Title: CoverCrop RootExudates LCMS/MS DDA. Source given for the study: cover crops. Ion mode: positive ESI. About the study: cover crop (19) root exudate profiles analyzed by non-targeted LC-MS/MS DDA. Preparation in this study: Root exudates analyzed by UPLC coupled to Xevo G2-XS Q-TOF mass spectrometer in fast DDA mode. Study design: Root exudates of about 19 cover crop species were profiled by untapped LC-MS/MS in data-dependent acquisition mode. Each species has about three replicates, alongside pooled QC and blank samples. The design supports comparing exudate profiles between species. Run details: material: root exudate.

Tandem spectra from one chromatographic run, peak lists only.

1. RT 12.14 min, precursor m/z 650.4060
mass/charge	Relative intensity
650.4192	100

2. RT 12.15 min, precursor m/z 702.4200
mass/charge	Relative intensity
695.6288	44
672.9705	70
672.9279	52
672.4193	80
533.3839	50
526.3069	47
510.9584	45
503.3114	45
390.1535	45
363.2670	84
355.0690	100
281.2547	62
237.0874	45
197.1655	45

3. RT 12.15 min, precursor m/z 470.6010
mass/charge	Relative intensity
434.0634	37
430.2827	46
430.0095	30
429.3378	57
429.2881	100
347.1882	30
331.2386	29
318.2393	35
317.1557	30
315.1533	36
289.2582	82
269.0916	31
228.1351	33
131.0716	54

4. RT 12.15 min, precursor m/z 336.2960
mass/charge	Relative intensity
319.2965	26
147.1161	23
135.1168	38
123.1153	30
121.1005	45
109.1011	85
107.0908	23
107.0836	22
105.0694	22
97.1024	42
95.0856	100
93.0703	22
83.0858	31
81.0704	68

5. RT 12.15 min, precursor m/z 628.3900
mass/charge	Relative intensity
628.4054	100

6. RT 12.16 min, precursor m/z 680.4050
mass/charge	Relative intensity
651.9207	35
651.4265	35
650.9230	97
650.8025	30
608.1385	33
543.3867	32
458.3130	40
445.3227	31
413.3082	34
393.1042	29
329.3268	45
177.1079	42
133.0889	100
117.0974	29

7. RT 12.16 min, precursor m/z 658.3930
mass/charge	Relative intensity
623.3326	40
614.3610	43
610.5981	53
563.8809	56
491.2812	40
491.2685	64
441.9659	40
356.1793	52
331.2557	69
226.9557	44
177.1143	56
133.0954	57
133.0867	100
131.0714	61

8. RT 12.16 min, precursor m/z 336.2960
mass/charge	Relative intensity
319.2982	24
149.1343	23
135.1189	34
133.1033	39
123.1168	32
121.1000	29
109.1016	87
107.0869	29
97.1015	43
95.0857	100
93.0726	35
83.0855	38
81.0701	70
69.0704	26

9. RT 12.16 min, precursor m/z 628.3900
mass/charge	Relative intensity
628.4065	100
628.3464	1

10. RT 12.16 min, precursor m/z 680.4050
mass/charge	Relative intensity
674.5473	48
651.4163	65
650.9174	69
650.4371	40
650.4172	35
517.2906	59
513.3280	68
471.2961	39
432.3549	38
397.1513	34
251.1400	38
133.0856	100
112.9426	40
99.1207	56

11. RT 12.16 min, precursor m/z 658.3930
mass/charge	Relative intensity
644.4121	45
640.3455	52
629.3852	40
628.4065	100
618.4254	45
573.3019	46
548.6994	70
491.2732	94
450.7372	49
393.7465	79
262.8460	58
155.0991	64
133.0838	48
89.0529	52

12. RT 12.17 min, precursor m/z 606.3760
mass/charge	Relative intensity
606.3931	100

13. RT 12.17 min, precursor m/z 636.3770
mass/charge	Relative intensity
607.3880	20
606.8910	75
581.3781	19
575.5309	22
472.4917	26
449.2206	17
381.2759	23
374.7199	17
177.1099	27
155.0963	24
133.0862	100
117.0930	19
73.0296	26
71.0924	56

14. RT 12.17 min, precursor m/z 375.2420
mass/charge	Relative intensity
358.2744	34
302.2976	38
301.1948	31
217.1015	39
203.0863	64
191.0914	37
190.9913	45
189.0740	91
177.0802	49
175.1478	30
175.0609	100
167.0939	37
159.1174	78
151.0614	46

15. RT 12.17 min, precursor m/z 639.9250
mass/charge	Relative intensity
622.5360	15
607.3898	13
606.9195	26
606.8977	47
606.3943	64
592.4904	22
552.5144	41
552.3104	10
551.5266	15
551.5037	100
476.5256	23
429.3086	20
415.3034	11
398.3265	15

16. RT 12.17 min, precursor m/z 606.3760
mass/charge	Relative intensity
606.3917	100

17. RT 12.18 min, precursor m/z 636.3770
mass/charge	Relative intensity
619.4605	55
607.4034	84
607.3893	30
606.9020	100
591.5207	23
555.0278	41
472.4767	25
313.3242	32
275.0414	41
250.1811	47
182.0766	30
173.1610	29
133.0838	38
132.0972	23

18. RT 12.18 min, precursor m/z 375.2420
mass/charge	Relative intensity
357.2634	42
301.2001	29
287.1816	52
259.1538	37
191.0945	47
190.0828	44
189.0689	47
175.0624	100
175.0521	29
171.1190	33
163.0610	47
161.0403	73
148.0411	28
121.1034	56

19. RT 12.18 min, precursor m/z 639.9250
mass/charge	Relative intensity
622.5641	14
607.3943	16
606.8904	39
606.4088	33
606.3868	67
599.3642	16
552.5047	27
551.5009	100
497.3815	34
476.5237	46
454.2785	16
355.2863	13
310.2886	14
299.2598	19

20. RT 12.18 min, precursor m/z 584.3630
mass/charge	Relative intensity
584.5884	1
584.3803	100
583.8901	6
583.3885	1

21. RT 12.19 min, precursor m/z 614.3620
mass/charge	Relative intensity
592.3813	49
584.8828	53
561.3281	75
418.9956	55
398.1985	41
383.2219	45
313.3073	61
185.1326	41
177.1127	82
161.0473	43
155.1024	75
155.0950	56
133.0907	100
99.1191	40

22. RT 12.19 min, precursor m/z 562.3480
mass/charge	Relative intensity
562.4654	1
562.4455	1
562.4164	1
562.3661	100

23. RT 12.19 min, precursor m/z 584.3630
mass/charge	Relative intensity
584.5876	1
584.3805	100
583.8894	4

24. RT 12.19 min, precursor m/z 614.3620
mass/charge	Relative intensity
585.3837	58
584.3680	54
569.3554	59
557.2870	49
482.1386	41
455.2914	65
371.2237	60
208.1348	46
133.0892	72
102.0658	100
89.0651	97
89.0591	72
86.1016	41
67.0548	46

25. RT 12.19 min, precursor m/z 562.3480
mass/charge	Relative intensity
562.4577	1
562.3666	100

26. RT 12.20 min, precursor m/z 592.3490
mass/charge	Relative intensity
562.8951	45
562.8655	100
562.3702	48
508.2583	24
477.2829	24
431.3318	25
295.2312	23
266.1734	27
175.0995	38
157.1054	29
133.0852	53
124.0793	37
113.1397	37
102.0658	33

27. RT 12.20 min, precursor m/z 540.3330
mass/charge	Relative intensity
442.2595	86
133.0824	100
90.0708	82

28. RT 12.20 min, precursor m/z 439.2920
mass/charge	Relative intensity
400.1909	8
399.3156	8
399.2673	100
398.2574	18
381.3128	14
357.1461	10
353.3268	8
342.6902	6
266.9940	15
245.2442	13
213.1659	8
187.1517	7
131.0497	6
126.0900	8

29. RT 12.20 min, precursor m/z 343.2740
mass/charge	Relative intensity
343.2704	100
245.1346	47
225.1697	74
201.1164	49
189.1290	47
165.1669	72
147.0876	64
131.0836	47
115.0575	50
111.1210	48
110.1073	58
109.1035	50
73.0183	64
69.0681	64

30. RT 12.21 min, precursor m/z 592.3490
mass/charge	Relative intensity
583.8864	49
575.3884	54
563.8660	54
562.8721	100
562.3643	100
552.3214	42
547.2645	69
424.3514	69
344.2415	55
340.1035	51
338.1496	42
308.1147	45
278.9794	63
133.0925	97

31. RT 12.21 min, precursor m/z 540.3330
mass/charge	Relative intensity
540.3535	100

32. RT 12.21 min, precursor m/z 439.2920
mass/charge	Relative intensity
400.2659	13
399.3391	52
399.3219	17
399.2924	37
399.2724	100
399.2472	14
399.1961	20
398.3072	16
295.2450	23
273.1852	13
204.0817	27
147.0395	20
145.0987	16
110.1139	16

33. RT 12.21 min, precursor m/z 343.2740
mass/charge	Relative intensity
283.1509	51
258.1725	74
230.1820	65
215.1387	63
204.1566	71
199.1641	74
175.1360	54
142.0740	62
133.0656	50
119.0514	57
97.1073	66
97.1007	93
95.0843	100
71.0879	62

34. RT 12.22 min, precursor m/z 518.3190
mass/charge	Relative intensity
477.2951	58
461.3044	100
399.6649	90
89.0644	43
86.1096	48

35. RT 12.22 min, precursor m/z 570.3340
mass/charge	Relative intensity
570.3412	100
550.6456	7
541.3533	28
540.3741	16
427.1310	8
392.2656	11
284.2603	7
146.0909	10
145.1257	8
134.0918	14
133.0877	34
124.0811	8
89.0645	10
85.1026	7

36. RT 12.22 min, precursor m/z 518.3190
mass/charge	Relative intensity
518.4177	2
518.3411	100
518.2913	1

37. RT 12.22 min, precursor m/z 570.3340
mass/charge	Relative intensity
541.3567	29
540.8548	26
540.8389	41
531.2204	35
509.3792	36
489.3519	32
406.4465	35
402.2422	46
217.0761	31
159.0685	25
133.0861	100
133.0751	29
100.0450	47
89.0590	39

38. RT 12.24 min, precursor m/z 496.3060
mass/charge	Relative intensity
455.2395	100
283.1928	84
121.0673	57
107.0930	61

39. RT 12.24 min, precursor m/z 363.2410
mass/charge	Relative intensity
346.2698	35
335.2280	30
289.1992	32
207.1180	27
191.0858	59
177.0822	48
163.0594	87
163.0517	55
149.0425	100
149.0310	58
149.0235	56
108.0931	27
95.0845	35
91.0598	57

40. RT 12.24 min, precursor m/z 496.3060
mass/charge	Relative intensity
89.0631	100
89.0572	90

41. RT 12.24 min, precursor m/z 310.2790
mass/charge	Relative intensity
269.9830	30
266.1092	27
239.1714	50
226.1809	31
214.1643	35
210.1245	38
206.1197	39
198.1296	43
171.1046	55
158.1576	73
143.0908	40
142.1301	26
114.0974	100
114.0904	51

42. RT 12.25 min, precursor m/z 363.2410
mass/charge	Relative intensity
346.2587	31
289.2109	37
214.1759	26
205.1019	45
177.0730	100
163.0663	37
163.0559	70
163.0406	38
149.0399	63
149.0253	75
137.0389	32
135.1242	27
109.1093	56
106.0817	59

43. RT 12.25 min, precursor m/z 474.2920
mass/charge	Relative intensity
469.1259	42
433.2600	100
433.2383	35
350.3225	44
347.3393	34
251.1711	48
217.1407	44
153.0572	36
149.1046	62
126.0924	28
123.1209	40
89.0603	56
87.0495	90
80.0582	49

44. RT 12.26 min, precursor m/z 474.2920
mass/charge	Relative intensity
434.2556	26
433.2858	20
433.2553	100
389.0851	22
328.2135	23
317.2453	15
276.1659	16
275.0226	21
249.1578	19
245.1979	22
225.0044	15
194.0882	34
176.0741	25
117.0916	17

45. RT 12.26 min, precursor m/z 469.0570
mass/charge	Relative intensity
429.5029	48
429.2748	73
410.1834	50
408.3559	46
401.2650	66
387.1887	46
386.9640	71
201.1622	48
187.0465	68
177.1135	46
171.0007	60
152.1171	52
135.0169	62
107.0530	100

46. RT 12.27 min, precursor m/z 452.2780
mass/charge	Relative intensity
443.7989	6
412.2707	21
411.3275	8
411.2678	100
393.3378	6
328.3241	6
308.1651	7
292.2195	7
239.1523	6
194.0918	5
167.0195	5
155.1039	5
133.0932	6
89.0552	8

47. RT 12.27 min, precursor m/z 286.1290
mass/charge	Relative intensity
286.1304	6
272.1418	12
271.1401	100
259.1245	4
258.1251	16
257.1360	13
235.1464	4
231.1271	11
195.1169	5
121.0334	6
116.0528	4
109.1072	6
107.0897	4
82.9520	6

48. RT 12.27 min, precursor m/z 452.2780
mass/charge	Relative intensity
417.2801	7
412.2579	12
411.3131	8
411.2713	100
411.1614	7
315.1780	8
284.1989	7
177.1180	11
170.0691	10
154.1168	6
150.1105	17
133.0845	6
96.9173	6
92.0727	6

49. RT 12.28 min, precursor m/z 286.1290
mass/charge	Relative intensity
284.0574	6
272.1528	29
271.1368	100
270.1267	5
258.1399	14
258.1227	5
257.1334	8
257.1132	15
222.9924	6
185.9672	6
175.0576	5
161.1296	4
151.0688	5
136.1112	4

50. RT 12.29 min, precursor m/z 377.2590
mass/charge	Relative intensity
275.1200	48
218.1272	57
203.1734	94
192.1020	50
179.0869	51
177.1630	49
171.1005	50
163.0620	53
163.0544	92
161.1317	66
149.0506	64
147.1189	50
133.1045	51
119.0945	100

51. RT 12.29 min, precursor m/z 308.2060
mass/charge	Relative intensity
308.2063	100
293.2076	11
279.2159	14
265.1350	10
250.1623	11
238.1574	10
237.1473	11
227.0621	21
222.1325	19
196.1091	20
182.1037	11
181.0877	9
179.1133	10
167.0742	10

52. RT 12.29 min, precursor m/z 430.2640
mass/charge	Relative intensity
413.3799	15
395.3617	22
390.2903	44
389.2943	91
389.2766	100
371.1332	28
360.2306	15
355.1016	19
332.1994	16
262.1609	13
199.1207	11
175.0735	14
150.1368	15
147.1196	17

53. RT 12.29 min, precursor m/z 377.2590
mass/charge	Relative intensity
327.3049	100
294.1736	33
275.2206	40
251.1847	51
243.2125	41
236.0406	54
205.2116	57
205.1116	34
191.0905	33
173.1360	54
150.0475	43
147.1166	62
135.1192	36
97.1068	41

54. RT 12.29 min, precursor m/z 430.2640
mass/charge	Relative intensity
430.2578	16
413.3766	17
413.3083	11
390.2878	33
389.2967	100
389.2790	33
389.2444	10
385.0768	8
343.2182	7
303.2108	13
271.1373	7
268.1679	14
179.0891	9
117.0285	7

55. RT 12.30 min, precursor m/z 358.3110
mass/charge	Relative intensity
358.3128	100
341.2827	2
340.3698	4
288.0886	5
277.1674	2
273.2491	4
215.1576	2
209.1373	3
196.1331	3
189.0751	4
175.0704	3
162.1263	4
119.0526	2
116.0518	4

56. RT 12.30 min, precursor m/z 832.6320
mass/charge	Relative intensity
832.6290	100
816.6099	7
815.6044	36
688.7359	9
619.8412	7
617.3633	9
542.3070	8
441.2711	7
357.3328	12
221.1393	6
177.1142	10
133.0939	17
133.0875	8
117.0879	14

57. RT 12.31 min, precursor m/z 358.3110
mass/charge	Relative intensity
358.3098	100
326.9656	4
300.1769	4
257.1503	4
245.0439	5
243.1288	3
204.1797	3
199.0462	3
191.0938	4
175.0593	6
167.0593	4
147.0212	4
141.9784	3
116.0582	3

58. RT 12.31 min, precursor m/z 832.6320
mass/charge	Relative intensity
832.6332	100
816.6373	11
815.6315	15
815.6038	11
501.3363	9
397.2477	19
329.2497	9
177.1139	13
135.1136	8
133.0986	12
133.0900	14
133.0836	19
116.0903	8
89.0586	8

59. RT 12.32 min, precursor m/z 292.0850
mass/charge	Relative intensity
278.0978	7
278.0862	7
277.0922	100
276.0819	10
264.0888	7
263.1485	11
263.0733	15
262.1608	17
250.1568	7
235.1382	8
235.0721	7
221.1232	44
221.1125	12
207.1078	18

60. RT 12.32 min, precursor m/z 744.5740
mass/charge	Relative intensity
744.5776	100
727.5801	24
727.5582	85
700.4482	14
357.3351	38
313.3086	19
269.2893	18
265.1673	20
221.1388	37
177.1123	48
133.0937	27
133.0870	98
117.0936	29
89.0610	83

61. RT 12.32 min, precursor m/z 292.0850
mass/charge	Relative intensity
278.0992	18
277.1434	11
277.1117	56
277.0877	100
264.0813	12
263.0852	20
249.1597	25
236.1457	17
235.1107	14
221.1343	19
221.1240	38
221.1116	38
208.1111	16
91.0550	20

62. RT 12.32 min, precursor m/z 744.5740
mass/charge	Relative intensity
744.5821	100
728.5544	19
727.5586	68
503.2870	8
415.2508	9
357.3360	18
314.3151	20
313.3191	12
313.3055	14
221.1369	12
177.1204	13
177.1126	37
133.0880	53
89.0619	28

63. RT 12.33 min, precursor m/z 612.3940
mass/charge	Relative intensity
583.9074	45
521.3599	38
507.4287	38
448.4920	97
385.2663	58
371.2325	46
357.3427	49
309.2010	41
243.0816	64
177.1106	49
133.0907	99
133.0830	100
91.0746	39
89.0534	80

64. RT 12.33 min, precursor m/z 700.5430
mass/charge	Relative intensity
700.5397	54
684.5239	40
683.5499	40
683.5242	84
459.2772	24
353.2306	25
293.1996	22
225.2562	28
177.1186	48
177.1095	35
133.0913	100
133.0832	43
117.0982	31
89.0605	52

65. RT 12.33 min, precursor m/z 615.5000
mass/charge	Relative intensity
598.5043	21
579.4708	35
574.4205	18
556.4851	22
429.3102	18
411.4393	19
365.2542	36
337.2425	26
278.1915	25
278.1778	100
262.9958	31
235.1816	38
226.9681	23
222.1033	17

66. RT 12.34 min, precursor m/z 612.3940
mass/charge	Relative intensity
595.4893	100
595.4648	54
583.4420	48
568.3600	41
448.4803	78
423.3073	38
353.2155	43
313.3154	91
290.1472	43
177.1124	73
133.0872	90
97.0999	56
89.0604	54

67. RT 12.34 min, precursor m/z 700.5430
mass/charge	Relative intensity
684.5405	24
683.5360	100
683.5065	16
561.4636	14
459.3029	20
357.3397	36
354.2177	15
313.3115	70
221.1366	34
177.1101	68
175.0954	14
142.1778	14
133.0840	99
89.0615	52

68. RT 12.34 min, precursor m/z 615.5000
mass/charge	Relative intensity
596.7171	21
575.4839	20
575.2791	24
556.4743	41
415.2572	19
405.2694	25
404.4769	41
373.2464	25
313.2765	39
278.1984	20
278.1836	100
176.0978	34
139.1133	26
135.0986	23

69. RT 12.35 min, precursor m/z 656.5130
mass/charge	Relative intensity
640.5034	14
639.5159	50
639.4825	15
415.2542	29
311.3095	14
265.1864	14
205.1617	23
177.1171	16
177.1081	26
133.0942	27
133.0869	100
117.0884	35
89.0663	20
89.0589	25

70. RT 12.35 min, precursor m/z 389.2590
mass/charge	Relative intensity
372.2779	83
371.2956	81
349.2470	100
337.2917	44
301.2184	59
301.2026	61
255.2271	44
214.8639	74
206.1096	43
203.0901	74
203.0807	94
177.0716	46
167.0522	52
125.1378	47

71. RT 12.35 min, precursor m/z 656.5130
mass/charge	Relative intensity
640.5199	12
639.4948	14
618.4476	11
515.3419	9
415.2619	9
357.3374	17
313.3109	13
180.0433	10
177.1102	58
134.0934	11
133.0877	100
117.0917	29
89.0615	29
85.1076	12

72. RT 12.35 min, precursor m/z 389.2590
mass/charge	Relative intensity
389.2582	85
274.1709	54
217.1118	54
203.0884	52
199.1397	48
189.0785	78
189.0695	82
175.0640	63
175.0543	100
167.0514	51
165.0809	81
135.1187	47
111.1182	56
81.0739	48

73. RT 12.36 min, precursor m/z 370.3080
mass/charge	Relative intensity
370.3095	100
353.2328	9
353.2191	20
330.2039	9
329.9781	17
310.1721	12
257.1444	9
235.1266	9
189.0716	21
187.0777	13
184.1234	10
166.0896	12
147.1161	18
95.0848	10

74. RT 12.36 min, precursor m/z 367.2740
mass/charge	Relative intensity
367.2693	61
265.1023	56
207.2095	51
178.1735	44
164.1532	55
163.1521	61
157.0690	78
151.1534	57
135.1177	65
123.1199	100
121.1026	71
95.0842	97
84.0897	44
83.0859	47

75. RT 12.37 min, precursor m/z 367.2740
mass/charge	Relative intensity
367.2730	70
350.1930	41
327.2892	35
321.1558	34
265.1359	64
263.1350	38
258.2775	39
137.1376	44
133.1054	48
123.1176	100
109.1019	45
97.1058	39
95.0879	54
81.0703	67

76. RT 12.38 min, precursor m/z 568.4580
mass/charge	Relative intensity
552.4491	10
511.3113	10
313.3073	11
304.1934	10
280.2775	9
240.1495	10
239.1835	8
202.1140	11
177.1150	77
133.0851	100
111.1269	9
97.1004	24
89.0614	33
71.0925	15

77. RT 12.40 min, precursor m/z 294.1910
mass/charge	Relative intensity
280.1848	21
279.0990	11
265.1890	15
261.1621	19
238.1531	15
224.1453	45
224.1382	19
223.1352	100
217.0432	17
209.1279	11
208.1148	21
194.1015	12
162.0380	19
95.0883	11

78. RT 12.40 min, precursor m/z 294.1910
mass/charge	Relative intensity
294.1909	100
239.0966	17
238.1572	24
237.1355	13
236.1494	15
223.1360	65
222.1378	12
222.1277	34
194.0939	18
183.1137	15
181.0653	16
165.0472	31
121.1037	13
98.9895	12

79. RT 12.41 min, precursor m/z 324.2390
mass/charge	Relative intensity
324.2351	69
285.0980	25
284.2941	37
283.2631	100
267.8711	34
251.1003	23
228.1657	23
224.1474	30
199.1534	45
171.1028	22
137.0086	22
133.0305	23
123.0492	31
91.0223	28

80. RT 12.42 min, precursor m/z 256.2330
mass/charge	Relative intensity
200.1974	26
145.1006	21
144.1378	22
116.1150	28
116.1098	98
103.0937	24
102.0932	100
102.0876	57
100.0801	27
88.0819	37
88.0759	93
74.0623	46
69.0728	31
69.0693	24

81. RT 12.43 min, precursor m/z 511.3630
mass/charge	Relative intensity
494.3865	11
493.3860	65
493.3600	4
471.3480	4
471.3152	15
471.2682	6
471.2346	100
331.1161	3
233.0767	4
191.0847	4
177.1276	11
129.0634	6
113.1355	5
89.0597	7

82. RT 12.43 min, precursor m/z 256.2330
mass/charge	Relative intensity
201.2073	10
182.1149	9
144.1354	7
116.1123	20
116.1045	16
102.0923	100
98.1072	7
97.1059	7
88.0812	52
88.0750	83
85.0635	8
84.0811	8
74.0582	10
69.0696	11

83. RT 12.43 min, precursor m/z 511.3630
mass/charge	Relative intensity
493.3777	24
472.3510	5
471.3073	9
471.2662	17
471.2408	100
427.2426	6
411.8217	11
327.2097	14
275.1641	7
223.0866	5
187.1125	5
150.0989	6
143.0885	5
131.0858	6

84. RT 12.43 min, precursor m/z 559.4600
mass/charge	Relative intensity
251.1852	17
251.1753	9
250.1790	100

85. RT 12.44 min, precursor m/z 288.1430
mass/charge	Relative intensity
274.1602	5
274.1487	5
273.1544	48
273.1293	4
266.3194	4
261.1400	5
260.1413	8
259.1363	100
258.1328	4
244.1169	4
148.0574	3
123.0777	4
119.0866	3
62.9897	3

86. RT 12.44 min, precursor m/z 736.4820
mass/charge	Relative intensity
736.4916	100
682.9034	2
617.9330	1
611.0884	1
525.5461	1
519.3808	1
509.2788	1
497.9926	1
496.3309	1
374.2469	1
352.1926	1
347.2545	2
235.1807	1
87.0643	1

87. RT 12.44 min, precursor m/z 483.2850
mass/charge	Relative intensity
443.2889	100
416.2803	53
396.3760	30
387.3363	50
377.3093	33
343.1507	52
329.1699	56
285.0777	26
181.1294	38
150.1367	56
136.1236	25
135.1217	35
122.0598	31
94.0746	39

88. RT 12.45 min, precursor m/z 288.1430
mass/charge	Relative intensity
274.1659	10
274.1568	14
273.1765	15
273.1571	26
273.1467	37
260.1465	39
259.1470	41
259.1348	100
258.1262	7
244.1165	11
233.1299	10

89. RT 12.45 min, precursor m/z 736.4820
mass/charge	Relative intensity
718.4897	46
694.4392	46
679.4169	100
676.8883	46
531.2494	42
499.7508	44
491.7270	46
490.3218	63
381.2103	42
375.3113	42
368.9550	46
332.1411	61
251.1294	91
89.0614	40

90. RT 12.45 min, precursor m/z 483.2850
mass/charge	Relative intensity
442.3438	87
442.2956	82
415.3129	82
409.3918	60
332.1697	44
330.1749	100
329.1755	50
259.1659	47
200.1710	66
190.0202	55
162.0468	45
153.1349	56
81.0693	56
79.0633	45

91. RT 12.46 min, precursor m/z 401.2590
mass/charge	Relative intensity
361.3406	32
361.2679	38
361.2513	30
345.1943	37
259.1558	31
257.1340	35
253.2136	65
245.1376	40
221.1195	32
217.1031	34
215.1784	28
203.0923	100
183.1209	34
159.1151	37
